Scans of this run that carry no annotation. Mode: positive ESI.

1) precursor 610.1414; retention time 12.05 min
149.0455|0.250
167.0561|0.426
239.0942|0.552
240.0949|0.271
268.9818|0.139
281.0502|0.117
285.0057|0.445
299.0609|0.964
300.0596|0.212
303.0191|0.302
344.9774|0.158
355.0706|1.000
356.0674|0.579
357.0667|0.270
373.0793|0.118
415.0340|0.143
418.9959|0.172
419.9929|0.117

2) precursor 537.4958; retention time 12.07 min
191.1139|0.023
197.0748|0.023
225.0451|0.025
226.0421|0.029
254.2495|0.031
275.1607|0.026
281.2932|0.154
282.2781|1.000
283.0328|0.087
283.2816|0.171
285.0102|0.025
285.0397|0.025
285.0726|0.024
299.3083|0.111
311.2114|0.026
381.2993|0.025
461.2720|0.090
485.3123|0.065

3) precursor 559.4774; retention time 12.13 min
108.0924|0.679
109.0985|0.656
180.0681|0.750
181.0880|0.804
182.1912|0.875
195.0994|1.000
209.0740|0.789
214.9622|0.664
223.0663|0.781
227.1957|0.773
237.1111|0.711
265.0158|0.797
275.1205|0.734
279.1286|0.875
286.0386|0.781
365.2986|0.687
494.3382|0.726
517.2739|0.711

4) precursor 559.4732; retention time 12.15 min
133.0844|0.555
134.9863|0.634
139.0757|0.640
173.0713|0.725
195.0678|0.575
219.0517|0.647
225.0690|0.771
227.1946|1.000
229.0520|0.575
257.1262|0.621
288.9561|0.581
300.0552|0.706
301.1755|0.594
305.2436|0.575
459.3478|0.758
501.4698|0.640
502.8511|0.601
518.2864|0.568

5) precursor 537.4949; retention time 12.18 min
97.0669|0.014
203.1131|0.015
235.1309|0.013
254.2407|0.016
268.0377|0.017
281.2398|0.014
281.2923|0.148
282.2783|1.000
283.2828|0.204
299.3045|0.148
300.3101|0.077
301.3080|0.015
310.3097|0.025
332.1251|0.016
461.2734|0.020
462.2853|0.014
485.3159|0.033
487.3154|0.018

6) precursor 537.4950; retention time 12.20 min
254.2452|0.035
275.1912|0.011
280.2613|0.015
281.2968|0.179
282.2277|0.013
282.2780|1.000
283.2824|0.111
284.2990|0.018
285.0410|0.018
299.3054|0.183
300.3039|0.026
303.9088|0.012
309.3282|0.022
323.1423|0.014
381.2916|0.015
479.2305|0.013
486.3058|0.013
487.3093|0.014

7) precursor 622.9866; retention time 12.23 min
287.9468|0.089
289.9376|0.097
331.9531|0.165
333.9494|0.073
351.9588|0.049
393.9726|0.161
395.9621|0.048
413.9749|0.164
415.9717|0.144
455.9878|0.145
475.9898|0.168
477.9877|0.308
478.9879|0.058
540.0067|1.000
541.0029|0.138
558.0148|0.384
559.0285|0.066
559.5153|0.061

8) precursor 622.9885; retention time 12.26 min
302.1747|0.057
329.9574|0.080
331.9487|0.197
333.9446|0.061
349.9619|0.076
352.9451|0.064
373.9639|0.077
393.9683|0.285
413.9783|0.069
415.9638|0.058
416.9562|0.123
455.9881|0.219
457.9842|0.064
475.9932|0.206
477.9943|0.339
540.0054|1.000
540.9973|0.116
558.0162|0.496

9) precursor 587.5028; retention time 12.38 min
183.0933|0.677
195.1006|0.555
209.0751|0.574
225.0494|0.639
227.0859|0.684
233.1614|0.587
282.2909|0.871
295.2906|0.632
307.1476|0.851
418.0920|0.626
461.2769|0.581
473.3665|0.671
525.2820|0.568
531.5098|0.600
558.0247|1.000
584.2703|0.593
585.3914|0.684
585.4969|0.587

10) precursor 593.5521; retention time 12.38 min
113.0718|0.053
177.1178|0.050
181.0820|0.061
227.1995|0.051
309.1377|0.055
309.3177|0.126
310.3101|1.000
311.3085|0.231
312.3131|0.059
325.3163|0.071
327.3333|0.132
328.3488|0.053
329.3446|0.055
403.1017|0.048
403.2676|0.065
465.1708|0.060
530.9736|0.050
591.4307|0.078

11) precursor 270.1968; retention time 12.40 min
98.0601|0.039
98.0805|0.052
109.0983|0.047
123.0789|0.065
140.1080|0.438
167.0703|0.061
167.1180|0.230
168.1017|0.632
169.0830|0.096
170.1126|0.051
179.1178|0.198
189.1135|0.059
202.0786|0.040
207.1484|0.254
225.1163|0.044
225.1588|1.000
226.1441|0.377
230.1461|0.044

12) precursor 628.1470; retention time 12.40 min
167.0558|0.064
223.0635|0.531
225.0411|0.324
227.0174|0.071
268.9821|0.093
281.0515|0.102
285.0072|0.312
299.0616|0.367
300.0609|0.109
355.0682|1.000
356.0729|0.258
357.0688|0.182
359.0278|0.403
360.0260|0.082
371.0994|0.115
373.0776|0.088
429.0847|0.090
445.1188|0.099

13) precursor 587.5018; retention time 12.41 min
126.1019|0.754
137.0570|0.678
209.0755|0.915
223.0970|0.864
233.0433|0.712
261.1489|0.754
263.0913|0.796
281.1374|0.856
295.1176|0.746
304.0835|0.754
306.2780|0.746
351.1922|0.746
384.2104|0.763
385.1708|0.856
438.7968|0.703
474.4102|0.831
558.0206|1.000
585.4001|0.805

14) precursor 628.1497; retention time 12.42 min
167.0542|0.135
223.0620|0.478
224.0635|0.106
225.0428|0.368
281.0499|0.115
285.0085|0.401
286.0108|0.120
287.0055|0.099
299.0609|0.619
300.0620|0.193
303.0181|0.194
355.0688|1.000
356.0684|0.311
357.0682|0.180
359.0276|0.313
360.0288|0.094
371.1014|0.174
373.0784|0.156

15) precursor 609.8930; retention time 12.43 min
99.0424|0.297
117.0894|0.370
125.0827|0.276
145.0237|0.320
175.1341|0.659
223.0611|0.813
233.1718|0.706
237.1091|0.310
285.0073|0.391
299.0738|0.383
299.2278|0.331
355.0677|1.000
357.0640|0.483
371.0997|0.318
374.0855|0.436
588.3755|0.325
607.3431|0.325
607.4001|0.352

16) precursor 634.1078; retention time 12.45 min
223.0626|0.338
224.0628|0.250
225.0479|0.213
225.0604|0.269
226.0462|0.334
227.0443|0.190
286.0121|0.273
287.0069|0.244
299.0631|0.373
300.0639|0.329
301.0599|0.476
302.0601|0.226
355.0701|0.212
356.0703|0.600
357.0684|1.000
358.0642|0.636
359.0621|0.372
431.0875|0.193

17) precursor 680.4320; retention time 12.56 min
351.1783|0.041
391.2111|0.047
421.2708|0.045
439.2121|0.177
440.2086|0.091
495.2619|0.919
496.2684|0.309
551.3267|1.000
552.3340|0.221
553.3337|0.115
607.3930|0.762
608.3900|0.223
609.4005|0.066
663.4543|0.457
664.4576|0.231
665.4648|0.066
677.4030|0.061
677.4662|0.052

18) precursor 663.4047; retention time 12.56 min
181.0941|0.083
195.0964|0.081
231.1379|0.060
237.1097|0.061
323.1460|0.057
439.1956|0.244
439.2315|0.101
440.1998|0.069
495.2622|1.000
496.2716|0.134
551.3277|0.476
552.3401|0.171
553.3341|0.058
601.5404|0.061
607.3930|0.309
608.3887|0.058
661.4800|0.089
661.5948|0.066

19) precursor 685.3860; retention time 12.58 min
124.0453|0.419
124.0910|0.377
125.0730|0.389
211.0276|0.325
239.0946|0.321
271.1064|0.380
324.2495|0.396
358.2525|0.318
363.1768|0.341
496.2652|1.000
497.2677|0.516
552.3372|0.714
553.3259|0.935
582.4888|0.350
608.3985|0.785
609.3949|0.539
626.4076|0.325
683.4421|0.350

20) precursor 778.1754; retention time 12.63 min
167.0546|0.188
223.0634|0.302
225.0419|0.163
285.0063|0.236
299.0591|0.441
300.0617|0.152
341.0225|0.124
355.0686|1.000
356.0661|0.347
357.0681|0.219
359.0270|0.255
360.0282|0.118
361.0269|0.136
371.0996|0.229
372.0993|0.094
373.0767|0.111
429.0893|0.171
431.0858|0.111

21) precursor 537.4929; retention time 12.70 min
123.0431|0.042
150.0901|0.044
177.0963|0.052
236.1052|0.055
255.1209|0.047
281.2941|0.203
282.2308|0.053
282.2765|1.000
283.2775|0.219
295.1555|0.043
299.0550|0.047
299.3061|0.195
300.3106|0.081
310.3092|0.079
363.1772|0.057
381.2739|0.044
461.2797|0.077
478.2528|0.053

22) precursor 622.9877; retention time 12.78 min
209.0790|0.079
269.9352|0.081
274.9278|0.082
287.9487|0.087
290.9282|0.069
329.9554|0.090
331.9503|0.061
349.9655|0.093
393.9678|0.214
413.9738|0.064
415.9775|0.112
455.9865|0.123
475.9939|0.252
477.9889|0.303
504.2878|0.065
540.0060|1.000
541.0120|0.061
558.0135|0.244

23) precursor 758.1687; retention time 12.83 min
149.0440|0.142
167.0548|0.561
221.0843|0.150
225.0384|0.186
239.0916|0.457
281.0502|0.186
299.0610|1.000
300.0624|0.369
341.0154|0.124
355.0691|0.412
356.0667|0.150
359.0265|0.476
360.0323|0.177
415.0395|0.300
416.0367|0.177
429.0909|0.278
430.0877|0.153
503.1036|0.158

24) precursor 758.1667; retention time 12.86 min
149.0457|0.148
167.0548|0.379
225.0426|0.302
239.0927|0.439
240.0947|0.152
281.0497|0.106
285.0071|0.108
299.0607|1.000
300.0618|0.248
301.0561|0.136
341.0196|0.134
355.0706|0.303
359.0279|0.520
360.0290|0.188
361.0278|0.104
415.0357|0.306
429.0912|0.254
503.1086|0.164

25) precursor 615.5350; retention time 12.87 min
115.0683|0.556
196.1021|0.497
211.1800|0.567
239.0872|0.503
256.8206|0.521
269.1902|0.468
279.1239|0.556
283.2581|0.602
287.2204|0.450
323.1505|0.433
334.2454|0.468
343.2138|0.596
404.2814|0.456
411.2191|0.509
462.2208|0.474
489.4356|0.439
559.5184|1.000
574.4953|0.439

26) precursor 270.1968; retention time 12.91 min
98.0606|0.070
98.0962|0.026
122.0992|0.026
124.0806|0.028
126.0928|0.055
140.1076|0.202
141.0935|0.031
141.1106|0.035
150.0899|0.028
167.1158|0.174
168.1028|0.303
169.0841|0.046
179.1202|0.049
207.1491|0.263
224.1302|0.031
225.1584|1.000
226.1424|0.188
227.1429|0.039

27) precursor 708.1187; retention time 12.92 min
223.0653|0.723
225.0427|0.425
227.0349|0.258
285.0131|0.355
299.0601|0.956
300.0629|0.520
301.0582|0.738
302.0575|0.260
355.0647|0.710
356.0667|0.297
357.0666|1.000
358.0674|0.572
359.0273|0.531
360.0274|0.527
361.0275|0.492
372.0999|0.283
373.0937|0.462
431.0847|0.296

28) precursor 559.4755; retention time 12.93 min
121.0631|0.854
137.0576|0.672
166.0905|0.784
193.1169|0.810
195.1019|0.854
197.0761|0.759
208.1005|0.672
233.1859|0.698
255.0298|1.000
274.2074|0.742
292.2377|0.888
298.0867|0.733
305.1019|0.931
348.6589|0.707
381.2796|0.819
395.1638|0.742
503.2493|0.759
557.3976|0.922

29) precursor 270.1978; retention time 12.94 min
98.0566|0.024
112.0786|0.029
123.0815|0.024
126.0947|0.043
140.1050|0.182
167.1168|0.139
168.0997|0.344
169.0858|0.038
169.1060|0.075
179.1163|0.024
193.1345|0.024
206.1265|0.024
207.1483|0.177
210.1217|0.035
224.1230|0.055
225.1582|1.000
226.1621|0.142
227.1446|0.049

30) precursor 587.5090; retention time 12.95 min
99.0442|0.587
163.0783|1.000
173.0238|0.860
249.1137|0.592
291.1555|0.866
298.1303|0.491
299.2261|0.547
322.9670|0.497
347.1471|0.480
389.2530|0.497
415.2310|0.480
476.9718|0.648
527.4775|0.598
529.4639|0.625
571.4510|0.475
584.2693|0.665
585.3239|0.759
585.4360|0.614

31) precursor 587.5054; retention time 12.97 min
135.1195|0.670
141.1105|0.884
173.1291|0.827
180.1092|0.860
193.1175|1.000
222.1178|0.678
240.0196|0.661
256.1711|0.711
265.0561|0.678
290.2112|0.678
298.1965|0.727
326.2397|0.794
437.2552|0.653
440.2401|0.802
557.4085|0.852
584.2659|0.661
585.3115|0.678
585.5635|0.769

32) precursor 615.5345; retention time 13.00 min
137.0545|0.705
180.0622|0.705
205.0512|0.783
211.1012|0.687
234.9926|0.739
235.1301|0.956
251.1210|0.783
253.1015|0.748
283.2640|0.870
296.1550|0.861
355.1813|0.896
359.2192|0.757
385.2377|0.783
429.3011|0.713
443.1424|1.000
517.3911|0.739
612.5176|0.835
613.5052|0.983

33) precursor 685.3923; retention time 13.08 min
128.0317|0.899
141.1617|0.714
149.1336|0.756
160.0419|1.000
163.0837|0.966
175.0407|0.958
192.1011|0.722
234.1230|0.689
239.0906|0.706
270.9825|0.966
294.1325|0.689
326.2746|0.756
360.0185|0.697
391.2053|0.966
445.1306|0.731
445.4010|0.689
554.3616|0.697
623.5454|0.874

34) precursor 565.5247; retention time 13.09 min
114.8617|0.056
165.0874|0.058
193.0892|0.066
197.0783|0.121
231.0555|0.069
261.2191|0.062
281.2869|0.069
282.2798|0.845
283.2835|0.075
299.3038|0.086
300.2976|0.068
309.3225|0.227
310.3078|1.000
311.3096|0.201
319.1976|0.058
327.3386|0.144
337.2089|0.064
531.2227|0.071

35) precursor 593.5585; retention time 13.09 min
121.1023|0.058
125.0471|0.060
155.1300|0.085
163.1056|0.060
195.1026|0.059
210.0748|0.065
255.1715|0.058
279.1197|0.058
281.1455|0.080
291.0761|0.063
309.3265|0.111
310.3109|1.000
311.3095|0.212
320.2315|0.058
327.3339|0.167
328.3660|0.077
347.1895|0.073
556.4042|0.068

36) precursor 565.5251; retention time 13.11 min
123.0373|0.063
141.1243|0.063
209.1119|0.059
227.0291|0.072
281.2957|0.080
282.2775|0.589
283.2856|0.068
296.2915|0.091
299.3020|0.178
300.3026|0.072
309.3231|0.104
310.3105|1.000
311.3042|0.070
327.3394|0.222
364.2819|0.063
477.2183|0.081
504.4552|0.085
563.3650|0.072

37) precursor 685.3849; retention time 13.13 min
177.1123|1.000
197.0766|0.615
227.1267|0.654
235.1342|0.697
313.1449|0.591
355.0768|0.514
358.2382|0.836
359.0222|0.759
363.3267|0.615
365.1629|0.519
466.2503|0.577
496.2713|0.620
497.2762|0.529
527.4079|0.490
567.2119|0.836
682.2504|0.490
683.5228|0.534
683.5593|0.562

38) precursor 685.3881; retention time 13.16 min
109.0973|0.432
123.0804|0.357
135.1179|0.346
149.1314|0.383
237.1136|0.447
259.1214|0.523
290.2825|0.346
311.1640|0.357
429.2696|0.444
496.2777|1.000
497.2748|0.425
499.3840|0.365
592.3016|0.421
608.3878|0.338
609.3950|0.323
665.4586|0.455
682.2638|0.733
683.4332|0.365

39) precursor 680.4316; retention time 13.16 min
108.0856|0.044
109.0677|0.041
117.0923|0.069
251.1207|0.049
283.1109|0.048
384.1471|0.048
439.2025|0.160
495.2651|0.795
496.2786|0.174
551.3271|1.000
552.3416|0.258
553.3400|0.091
559.5224|0.046
607.3906|0.556
608.3979|0.180
663.4470|0.421
664.4504|0.195
677.4259|0.051

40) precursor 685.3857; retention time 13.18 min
107.0862|0.248
153.1236|0.195
195.1841|0.203
207.1443|0.250
209.0735|0.213
239.0868|0.184
279.2252|0.188
369.1564|0.199
440.2104|0.255
496.2697|1.000
498.2632|0.244
552.3422|0.389
553.3355|0.661
565.2849|0.197
608.3909|0.632
631.2759|0.203
682.2617|0.213
683.6216|0.188

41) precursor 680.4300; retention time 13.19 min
281.2888|0.030
383.1366|0.038
439.2010|0.183
440.1998|0.037
495.2642|1.000
496.2684|0.230
497.2758|0.035
503.2904|0.033
551.3283|0.808
552.3317|0.291
553.3410|0.062
607.3913|0.735
608.3956|0.288
609.3953|0.047
663.4522|0.411
664.4518|0.151
665.4567|0.052
666.4749|0.028

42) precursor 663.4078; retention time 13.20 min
157.1288|0.038
161.1382|0.038
175.1180|0.036
253.1388|0.036
314.1741|0.055
374.2124|0.037
383.1403|0.038
439.2098|0.351
440.2026|0.062
495.2650|1.000
496.2721|0.308
551.3299|0.391
552.3289|0.205
553.3412|0.072
607.3925|0.363
608.3915|0.123
609.3931|0.041
661.4861|0.059

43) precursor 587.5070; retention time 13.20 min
111.0436|0.437
125.0242|0.493
141.0463|0.381
179.0600|0.688
190.0549|0.381
211.0900|0.447
221.0724|0.493
231.1504|0.428
237.1103|0.721
242.2819|0.377
267.1185|0.674
309.1596|0.386
469.3848|0.367
500.4157|0.423
526.4160|0.404
530.4531|0.377
584.2820|0.577
585.3825|1.000

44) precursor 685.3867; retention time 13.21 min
440.2022|0.281
496.2758|1.000
497.2643|0.628
498.2658|0.268
552.3331|0.766
553.3355|0.632
554.3333|0.378
608.3906|0.295
609.3968|0.651
665.4720|0.295

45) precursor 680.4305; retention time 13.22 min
383.1443|0.039
384.1406|0.020
439.2019|0.267
440.2094|0.063
441.2122|0.029
495.2645|1.000
496.2689|0.252
497.2722|0.056
551.3275|0.911
552.3301|0.326
553.3344|0.086
607.3903|0.866
608.3931|0.285
609.3972|0.077
663.4526|0.488
664.4608|0.194
665.4626|0.047
666.4547|0.020

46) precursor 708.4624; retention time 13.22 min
95.0841|0.040
439.1999|0.079
440.2028|0.041
495.2643|0.712
496.2656|0.261
497.2719|0.088
551.3248|1.000
552.3301|0.242
553.3378|0.051
607.3896|0.773
608.3909|0.236
609.3913|0.056
650.4932|0.083
663.4529|0.512
664.4598|0.321
665.4517|0.121
687.4495|0.054
705.4982|0.095

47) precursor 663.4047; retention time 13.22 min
95.0868|0.023
307.1020|0.027
327.0817|0.033
352.0566|0.021
363.1766|0.025
383.1403|0.157
384.1366|0.037
439.2014|0.366
440.2049|0.029
495.2669|1.000
496.2695|0.237
551.3275|0.588
552.3330|0.180
553.3384|0.070
607.3941|0.274
608.3925|0.083
609.3936|0.027
661.4853|0.049

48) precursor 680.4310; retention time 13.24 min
147.1183|0.010
383.1392|0.055
384.1398|0.011
439.2032|0.253
440.2071|0.060
495.2654|1.000
496.2708|0.310
497.2729|0.050
551.3288|0.886
552.3317|0.319
553.3401|0.045
607.3915|0.644
608.3231|0.010
608.3942|0.274
609.3995|0.050
663.4538|0.350
664.4607|0.163
665.4591|0.034

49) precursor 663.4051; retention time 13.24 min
223.1007|0.014
237.1084|0.015
251.0481|0.020
327.0794|0.030
383.1423|0.070
384.1408|0.023
439.2011|0.374
440.2076|0.132
495.2657|1.000
496.2695|0.264
497.2701|0.045
551.3285|0.591
552.3379|0.229
553.3282|0.049
607.3919|0.287
608.3914|0.082
609.3871|0.022
661.4874|0.052

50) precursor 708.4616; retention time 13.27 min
251.1349|0.030
345.0150|0.041
357.0590|0.040
383.1386|0.037
439.2025|0.161
495.2681|0.789
496.2647|0.256
497.2700|0.067
551.3275|1.000
552.3314|0.436
553.3340|0.126
607.3888|0.969
608.3942|0.347
608.4902|0.029
609.4024|0.083
663.4557|0.663
664.4576|0.346
665.4573|0.126

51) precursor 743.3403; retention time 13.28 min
137.0554|0.048
141.0555|0.079
179.1111|0.038
237.1070|0.052
316.7659|0.038
333.1864|0.038
425.1776|0.045
458.1512|0.043
553.9961|0.038
685.4371|1.000
686.4349|0.353
686.5523|0.038
687.4509|0.073
688.4218|0.040
701.4816|0.050
703.4437|0.065
740.5801|0.046
741.3075|0.038

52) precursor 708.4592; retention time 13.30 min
383.1424|0.037
439.2027|0.191
440.2059|0.045
495.2658|0.976
496.2649|0.297
551.3306|1.000
552.3293|0.345
553.3244|0.084
554.3422|0.033
607.3155|0.032
607.3922|0.982
607.4836|0.042
608.3926|0.277
609.3923|0.091
663.4526|0.814
664.4529|0.434
665.4556|0.047
706.4821|0.035

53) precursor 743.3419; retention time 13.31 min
111.0835|0.040
147.0013|0.032
187.1502|0.035
195.0984|0.033
197.1486|0.030
256.8215|0.031
321.1125|0.035
495.2759|0.034
500.3380|0.034
523.2458|0.030
685.4379|1.000
685.5422|0.036
686.4384|0.544
687.4355|0.137
688.4281|0.034
703.4563|0.063
716.3016|0.035
741.1073|0.053

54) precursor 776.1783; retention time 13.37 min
167.0558|0.174
223.0638|0.266
225.0473|0.148
239.0961|0.101
281.0522|0.103
285.0112|0.149
287.0107|0.082
297.0892|0.078
299.0600|0.629
300.0611|0.125
355.0668|1.000
356.0682|0.236
357.0651|0.135
359.0288|0.458
361.0229|0.128
371.0975|0.274
373.0829|0.125
429.0836|0.157

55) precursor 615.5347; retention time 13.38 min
182.9351|0.469
214.9896|0.512
253.1409|0.457
282.2762|0.519
296.1176|0.426
305.2544|0.512
310.3291|0.420
348.0653|0.475
351.1876|0.500
357.1436|0.457
441.3055|0.574
496.2636|0.531
557.2823|0.562
557.6061|0.475
559.5095|0.587
582.8471|0.556
613.4816|0.531
613.5547|1.000

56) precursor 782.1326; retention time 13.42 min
223.0623|0.612
224.0642|0.354
225.0540|0.264
285.0127|0.339
287.0061|0.397
299.0628|0.817
300.0639|0.396
301.0591|0.546
355.0689|0.743
356.0729|0.856
357.0678|1.000
358.0699|0.534
359.0300|0.608
360.0285|0.286
361.0266|0.540
362.0189|0.267
373.0938|0.353
431.0929|0.277

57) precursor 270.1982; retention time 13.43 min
98.0557|0.073
126.0942|0.092
139.0777|0.036
140.1066|0.126
141.1093|0.064
167.1177|0.223
168.1006|0.274
169.0695|0.035
169.0970|0.130
181.1364|0.032
188.1091|0.033
196.1299|0.038
207.1473|0.238
208.1537|0.031
225.1591|1.000
226.1423|0.233
230.1443|0.036
231.1278|0.039

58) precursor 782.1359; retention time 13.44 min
167.0558|0.242
223.0613|0.522
224.0661|0.253
282.0472|0.235
285.0067|0.398
287.0037|0.446
299.0607|0.681
301.0547|0.477
355.0695|0.808
356.0695|0.705
357.0657|1.000
358.0674|0.757
359.0295|0.237
359.0704|0.296
360.0240|0.293
361.0205|0.280
373.1003|0.478
431.0876|0.297

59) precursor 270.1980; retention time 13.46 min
97.0650|0.029
139.0737|0.022
140.1059|0.089
167.1146|0.068
168.1009|0.407
169.1040|0.070
179.1156|0.022
193.1746|0.020
207.1490|0.147
208.1508|0.053
210.1112|0.021
212.1348|0.023
224.1277|0.038
225.1272|0.030
225.1590|1.000
226.1435|0.196
227.1651|0.046
238.1173|0.022

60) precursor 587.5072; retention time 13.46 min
99.0380|0.645
115.0774|1.000
123.0419|0.603
124.0823|0.631
140.0710|0.752
163.1478|0.560
165.1314|0.525
186.1365|0.582
204.0189|0.582
222.1465|0.738
259.0524|0.568
350.1542|0.560
471.3427|0.546
485.0253|0.568
584.2782|0.717
584.8630|0.554
585.3936|0.639
585.4562|0.965

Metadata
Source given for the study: Colostethus panamansis
Acquired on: maXis
Medium: R2A broth
Extract: ethyl acetate
Setting: dorsal skin
Title: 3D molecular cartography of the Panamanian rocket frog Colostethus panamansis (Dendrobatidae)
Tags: Colostethus panamansis, 3D molecular cartography, skin-associated bacteria
